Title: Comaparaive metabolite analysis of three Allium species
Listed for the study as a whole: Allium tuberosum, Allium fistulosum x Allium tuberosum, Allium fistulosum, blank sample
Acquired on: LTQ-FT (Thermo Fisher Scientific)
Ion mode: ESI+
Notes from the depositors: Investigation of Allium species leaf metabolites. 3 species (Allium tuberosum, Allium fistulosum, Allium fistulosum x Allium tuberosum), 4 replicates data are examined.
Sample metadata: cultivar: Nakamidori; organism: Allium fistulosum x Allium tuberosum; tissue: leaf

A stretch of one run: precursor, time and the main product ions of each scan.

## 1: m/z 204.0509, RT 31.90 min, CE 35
110.083:6.6
114.038:5.1
131.843:9.3
140.083:4.7
153.200:6.3
157.854:8.7
162.098:14.1
162.964:26.0
168.080:3.2
168.968:3.3
169.979:9.6
171.965:5.0
174.075:9.5
175.995:100.0
177.091:22.8
180.936:5.3
182.890:83.3
186.032:48.1
189.213:11.8
191.861:94.4
200.981:3.6

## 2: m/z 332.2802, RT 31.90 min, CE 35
132.186:6.8
254.374:5.0
296.325:7.7
314.248:100.0

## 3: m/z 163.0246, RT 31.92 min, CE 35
73.043:4.6
81.097:40.3
87.025:4.6
91.094:7.0
111.106:3.9
118.981:6.5
120.902:100.0

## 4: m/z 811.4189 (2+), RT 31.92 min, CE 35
666.110:11.0
680.107:43.7
681.077:6.7
722.350:6.7
723.116:7.8
727.662:3.7
736.566:100.0
737.511:21.1
788.084:16.9
793.209:8.5
794.123:4.0
801.790:5.4
994.501:3.2
1065.489:6.8
1066.470:3.3
1164.501:17.0
1165.562:10.3
1166.570:3.5
1221.549:6.7
1222.500:4.8

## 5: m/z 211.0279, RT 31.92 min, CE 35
134.023:6.8
141.026:4.0
151.107:8.1
155.005:8.0
164.179:4.5
165.128:7.6
169.158:25.7
170.028:16.5
171.182:3.8
174.974:3.5
177.958:4.2
182.054:15.4
183.104:11.6
190.128:72.3
191.037:4.4
193.178:41.5
193.997:9.8
195.092:100.0
197.134:14.2
198.957:4.5
207.853:4.8

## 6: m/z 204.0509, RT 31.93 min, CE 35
138.098:7.4
140.040:5.1
159.943:6.5
162.029:4.2
163.011:3.9
166.059:13.1
167.178:8.5
168.161:20.0
176.047:100.0
177.069:21.4
182.879:49.4
185.984:35.1
191.856:15.1
194.095:9.3
194.985:4.8

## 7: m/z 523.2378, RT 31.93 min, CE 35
283.077:3.9
310.934:78.8
311.988:11.8
313.063:100.0
358.841:7.0
361.007:10.9
449.099:4.0
457.329:3.8
476.477:3.6
477.098:4.0
481.840:15.0
502.117:4.5
502.884:5.3
505.112:23.8
506.960:9.8
509.148:4.0

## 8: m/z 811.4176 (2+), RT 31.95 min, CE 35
666.128:10.0
680.185:53.9
722.742:13.1
736.591:100.0
737.449:15.1
788.057:16.2
789.012:7.1
793.182:8.0
794.024:3.8
802.065:5.0
994.430:4.0
1065.516:6.8
1066.624:3.6
1164.529:13.5
1165.538:8.0
1221.550:5.9
1222.579:3.9

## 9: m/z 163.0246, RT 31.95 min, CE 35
73.008:4.0
81.092:38.7
87.093:4.3
91.102:7.3
111.093:3.5
113.091:3.3
118.993:7.3
120.956:100.0

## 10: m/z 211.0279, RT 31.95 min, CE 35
109.126:6.6
111.076:4.0
116.889:3.5
137.169:7.1
139.098:4.8
141.172:9.6
150.944:4.8
155.134:6.0
167.076:8.9
178.128:3.9
180.872:4.5
183.129:9.3
189.883:27.7
191.005:5.2
194.166:10.6
195.019:100.0
196.199:3.2
196.960:25.7

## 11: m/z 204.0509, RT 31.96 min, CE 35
105.071:4.0
109.923:3.9
112.136:7.0
132.957:5.6
137.940:5.4
143.151:3.1
148.067:6.4
155.999:8.2
158.133:14.6
159.996:6.5
161.922:20.6
163.015:9.9
166.126:9.9
168.161:30.7
168.984:14.1
170.099:11.5
175.960:78.6
177.039:100.0
177.878:12.1
180.929:3.9
182.946:74.3
186.077:43.8
191.951:36.3
193.150:3.3

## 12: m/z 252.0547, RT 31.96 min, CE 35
87.104:3.2
116.965:5.7
136.003:3.6
149.115:7.1
151.140:6.0
163.145:4.0
166.005:4.8
167.147:8.1
178.070:4.0
182.153:3.8
192.235:8.3
195.087:7.1
197.124:5.2
206.259:10.0
207.137:90.3
208.118:15.2
210.141:16.3
211.038:100.0
217.081:3.6
220.204:4.3
222.981:7.0
224.105:21.7
225.072:9.4
228.803:8.0
233.296:10.5
234.116:40.1
236.189:18.3
237.105:5.7
238.203:3.8

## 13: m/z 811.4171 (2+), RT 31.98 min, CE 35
308.162:3.4
665.819:9.0
666.457:7.6
680.092:45.3
680.974:11.6
722.384:7.7
723.103:7.9
736.558:100.0
737.522:18.4
787.877:11.8
788.599:9.7
792.900:3.7
793.613:7.4
801.751:5.9
994.393:3.2
1065.417:6.7
1066.435:4.9
1164.559:16.2
1165.594:9.2
1221.586:7.2
1222.566:3.9

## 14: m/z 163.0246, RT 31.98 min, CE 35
73.079:5.0
81.104:40.6
87.094:4.6
91.084:7.9
111.029:4.5
118.992:6.8
120.947:100.0

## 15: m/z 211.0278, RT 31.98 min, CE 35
96.965:3.1
130.949:3.4
139.005:9.4
153.010:8.2
165.189:10.6
168.149:7.8
169.031:19.0
169.982:9.9
175.033:6.0
177.080:4.5
179.123:14.1
181.167:13.0
182.236:3.1
183.188:33.3
185.057:3.2
190.013:54.9
193.036:42.2
195.156:100.0
196.013:4.0
197.000:14.4
199.072:5.4
202.975:8.1

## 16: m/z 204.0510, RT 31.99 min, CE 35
116.093:7.5
127.835:3.0
132.107:6.3
139.068:7.5
140.155:8.9
144.970:4.9
151.003:3.7
155.885:8.9
158.013:19.6
159.947:15.4
161.964:19.7
163.012:22.3
164.996:6.6
166.171:47.6
168.131:13.1
168.990:21.4
170.911:4.4
175.943:99.6
177.001:89.1
177.900:4.4
181.137:3.4
183.026:66.2
185.944:38.6
191.770:100.0
194.114:21.7
195.241:37.8

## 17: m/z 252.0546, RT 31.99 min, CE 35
105.029:3.5
145.081:13.0
151.165:20.3
156.010:3.6
167.991:5.8
169.013:3.2
176.937:4.0
178.200:10.0
182.027:18.4
188.917:9.2
194.204:3.8
195.143:8.0
206.000:17.7
207.175:100.0
208.057:8.4
209.032:14.9
211.057:68.6
214.850:6.2
216.216:7.8
224.063:25.5
224.966:10.3
225.751:7.2
227.200:11.2
228.789:6.7
231.957:15.3
234.056:31.7
236.125:14.2
237.096:19.1
238.069:14.0
243.055:54.1
243.851:71.4

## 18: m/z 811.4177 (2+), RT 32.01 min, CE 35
665.734:6.0
666.505:10.9
679.830:28.6
680.558:40.1
722.665:15.0
727.584:3.9
736.602:100.0
737.580:16.3
787.861:12.4
788.523:12.1
793.183:7.5
794.018:3.9
801.792:6.4
994.360:4.3
1065.457:7.3
1066.513:3.6
1164.531:17.5
1165.559:11.9
1166.604:3.4
1221.505:7.6
1222.560:4.2

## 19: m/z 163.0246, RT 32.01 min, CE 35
73.037:4.6
81.093:36.4
83.115:3.1
87.065:3.9
111.116:3.6
113.108:4.2
119.084:6.8
120.951:100.0

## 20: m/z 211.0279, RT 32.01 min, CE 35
85.986:7.3
112.911:9.6
123.064:3.1
141.061:12.5
143.023:8.1
143.876:7.9
147.146:6.5
154.911:11.3
165.156:4.1
170.063:7.8
178.993:5.1
182.033:7.2
183.215:10.5
191.019:5.1
193.034:49.2
194.247:19.9
195.002:100.0
196.167:28.0
197.131:25.4
202.131:4.2

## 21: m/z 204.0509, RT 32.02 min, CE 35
134.132:6.1
137.827:5.3
147.815:3.2
156.146:5.8
161.182:11.7
166.080:15.7
167.046:18.1
168.120:15.4
176.064:61.9
177.064:36.6
177.861:6.4
179.102:9.8
182.983:100.0
186.208:17.6
187.088:3.2
193.953:8.3
195.053:8.1

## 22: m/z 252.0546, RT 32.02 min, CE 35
86.080:9.8
87.116:4.0
130.126:7.0
151.155:9.3
169.159:4.1
176.202:3.9
197.226:3.4
206.052:17.3
207.106:65.6
208.021:12.0
211.088:100.0
217.211:8.9
219.932:5.1
221.850:3.7
224.177:19.5
225.064:7.8
228.868:15.5
229.960:3.6
231.917:3.2
233.245:9.0
234.187:47.1
235.043:7.8
235.972:10.3
237.128:22.3
238.264:3.6
243.306:90.0
244.310:57.6

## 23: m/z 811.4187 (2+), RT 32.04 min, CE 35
666.102:13.9
680.081:49.2
681.035:12.2
722.561:14.6
727.754:4.1
736.578:100.0
737.531:20.1
787.838:11.7
788.624:12.1
793.232:9.2
794.031:4.2
802.001:4.7
994.572:4.9
1065.500:7.0
1066.356:4.5
1164.545:18.3
1165.519:10.8
1166.606:3.3
1221.538:8.0
1222.527:5.0

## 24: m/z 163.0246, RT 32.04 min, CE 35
73.010:8.2
87.104:3.3
91.107:7.1
113.020:4.9
119.015:5.9
120.987:100.0

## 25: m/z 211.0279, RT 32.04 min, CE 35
81.056:9.2
139.024:3.4
141.108:8.9
151.156:6.4
165.174:7.4
167.207:6.1
169.153:5.9
169.985:4.8
175.108:3.8
182.066:25.9
183.086:17.8
190.002:46.7
193.061:18.0
195.046:100.0
196.060:26.9
196.940:4.5
199.001:9.8

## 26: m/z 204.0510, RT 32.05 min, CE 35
96.109:10.3
121.130:6.0
134.047:7.5
138.150:10.3
142.059:6.8
148.064:8.0
155.199:5.2
160.026:15.6
163.143:12.3
166.082:6.6
168.130:15.2
169.183:7.3
172.173:9.6
174.158:5.0
175.057:5.4
175.969:100.0
177.080:34.6
178.177:19.1
179.206:6.5
181.042:9.4
183.234:53.4
184.111:7.1
189.962:3.6
191.993:47.9
194.036:10.8
195.056:5.8

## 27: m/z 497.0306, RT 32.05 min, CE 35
258.956:14.2
274.025:18.4
310.944:18.6
331.230:10.3
333.074:19.2
335.235:22.3
348.344:11.7
349.963:11.7
351.664:11.3
355.281:31.2
363.102:10.8
378.153:12.1
392.791:10.8
407.130:13.0
408.271:21.3
411.106:14.8
416.739:30.1
421.047:18.2
422.922:58.6
446.300:13.6
447.432:12.9
451.045:14.9
451.872:10.9
452.666:24.5
455.486:38.4
456.098:20.9
459.266:19.3
461.356:16.7
472.198:25.4
475.565:15.6
478.499:100.0
479.230:94.2
480.218:34.5
481.159:86.9
482.185:22.0
487.764:56.1

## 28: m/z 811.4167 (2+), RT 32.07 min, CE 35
308.188:3.9
439.182:3.1
456.234:3.2
538.313:4.2
665.814:10.3
666.499:10.9
679.790:45.3
680.596:47.4
722.654:19.4
723.580:3.5
727.712:7.5
728.459:3.1
736.293:91.2
737.047:100.0
737.944:4.5
788.071:31.2
789.011:7.8
792.754:4.8
793.563:14.9
801.780:13.1
994.413:6.7
1065.560:12.7
1066.551:6.7
1164.544:24.6
1165.517:15.2
1166.592:5.8
1221.568:9.9
1222.630:7.3

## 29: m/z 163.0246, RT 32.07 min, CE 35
73.029:15.8
81.094:29.3
87.063:4.3
91.126:7.5
113.066:6.1
119.032:6.8
121.022:100.0

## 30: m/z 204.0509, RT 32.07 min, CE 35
114.092:5.4
130.170:12.1
131.895:4.2
135.058:3.1
138.142:7.8
152.021:10.3
158.113:14.3
159.980:5.5
163.037:11.3
166.058:16.7
168.086:11.9
168.915:18.9
175.028:8.2
176.028:100.0
176.988:88.9
180.808:3.3
183.140:97.2
185.227:6.0
186.025:12.1
189.025:13.1
194.145:24.9
195.163:18.3
